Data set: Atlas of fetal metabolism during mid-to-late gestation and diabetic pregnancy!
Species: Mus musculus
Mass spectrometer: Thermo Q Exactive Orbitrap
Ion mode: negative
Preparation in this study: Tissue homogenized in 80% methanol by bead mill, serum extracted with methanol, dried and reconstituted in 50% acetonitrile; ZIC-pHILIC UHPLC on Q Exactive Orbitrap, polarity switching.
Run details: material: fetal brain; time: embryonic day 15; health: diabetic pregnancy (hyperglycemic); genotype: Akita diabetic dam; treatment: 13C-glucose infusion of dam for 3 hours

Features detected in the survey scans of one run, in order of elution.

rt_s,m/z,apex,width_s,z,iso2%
615,94.9689,2.3e4,87,-,-
615,671.1178,1.8e4,20,-,-
615,114.9566,1.8e4,521,-,-
618,288.9491,1.5e5,19,-,-
618,262.9527,1.4e5,16,-,-
618,714.2426,9.6e4,16,1,-
618,201.1347,7.8e4,26,-,-
618,304.0781,6.5e4,16,-,-
618,186.9639,4.8e4,23,-,-
618,248.0227,3.7e4,36,-,-
618,287.9526,3.7e4,19,-,-
618,300.0387,3.2e4,13,-,-
618,340.9296,3.2e4,13,-,-
618,736.2255,3.1e4,13,-,-
618,351.0561,3.0e4,16,-,-
618,116.9815,3.0e4,30,-,-
618,366.9258,2.9e4,19,-,-
618,88.9645,2.7e4,16,-,-
618,94.9544,2.6e4,89,-,-
618,753.0798,2.5e4,29,-,-
618,281.0144,2.5e4,16,-,-
618,88.9954,1.9e4,16,-,-
618,289.9483,1.6e4,13,-,-
618,274.0564,1.6e4,20,-,-
618,465.9808,1.5e4,23,-,-
618,138.9862,1.4e4,26,-,-
621,365.0352,2.0e5,20,1,-
621,246.0612,1.9e5,16,-,-
621,247.0564,1.8e5,16,1,-
621,182.8975,1.4e5,50,-,-
621,183.0268,1.1e5,16,-,-
621,244.9517,9.5e4,16,-,-
621,313.0033,9.2e4,43,-,-
621,228.0503,3.9e4,16,-,-
621,229.0457,3.8e4,16,-,-
621,194.9049,3.4e4,30,-,-
621,312.0072,2.9e4,43,-,-
621,812.2142,2.5e4,13,-,-
621,773.1954,2.5e4,27,-,-
621,228.9203,2.4e4,13,-,-
621,208.9365,2.3e4,13,-,-
621,226.9408,1.6e4,33,-,-
624,138.9693,2.3e5,16,-,-
624,395.0867,1.3e5,23,1,-
624,182.9357,1.2e5,70,-,-
624,401.0491,8.2e4,13,-,-
624,169.9840,5.4e4,16,-,-
624,330.8913,4.1e4,13,-,-
624,359.0394,4.0e4,13,-,-
624,390.9804,3.8e4,23,-,-
624,184.8947,3.7e4,76,-,-
624,364.0275,3.3e4,16,-,-
624,336.0497,3.2e4,13,-,-
624,404.0425,2.6e4,13,-,-
624,359.0013,1.8e4,13,-,-
624,197.0395,1.7e4,20,-,-
624,96.9455,1.7e4,27,-,-
628,264.9419,2.6e5,17,-,-
628,118.9406,2.5e5,20,-,-
628,196.9221,2.0e5,13,-,-
628,348.9017,1.2e5,13,-,-
628,288.9864,1.0e5,24,-,-
628,216.9177,8.7e4,20,-,-
628,158.9331,7.6e4,20,-,-
628,308.0472,6.7e4,20,-,-
628,271.9242,5.9e4,13,-,-
628,272.9213,5.8e4,13,-,-
628,97.9580,4.4e4,13,-,-
628,272.9137,4.4e4,13,-,-
628,282.9524,4.1e4,13,-,-
628,254.9032,4.0e4,17,-,-
628,232.8826,3.5e4,13,-,-
628,176.9316,3.3e4,13,-,-
628,306.9970,3.1e4,13,-,-
628,136.9387,3.0e4,20,-,-
628,152.9162,3.0e4,20,-,-
628,136.9512,2.7e4,13,-,-
628,218.9040,2.5e4,13,-,-
628,224.9052,2.3e4,21,-,-
628,298.0360,2.3e4,13,-,-
628,134.9146,2.1e4,17,-,-
628,218.9433,2.1e4,13,-,-
628,180.9416,2.1e4,13,-,-
628,374.8982,1.8e4,13,-,-
628,339.0256,1.7e4,20,-,-
628,192.9087,1.5e4,13,-,-
631,275.0168,6.7e4,24,1,-
631,336.0152,6.3e4,21,-,-
631,254.9904,4.9e4,21,-,-
631,273.0011,3.2e4,14,-,-
631,238.9001,3.2e4,21,-,-
631,182.9969,3.2e4,71,-,-
631,96.9624,2.8e4,13,-,-
631,95.0043,2.0e4,33,-,-
635,94.9916,7.6e4,30,-,-
635,192.0110,2.3e4,28,-,-
638,191.0896,2.2e5,14,-,-
638,402.9938,1.1e5,24,1,-
638,131.0245,7.4e4,14,-,-
638,252.9589,4.2e4,21,-,-
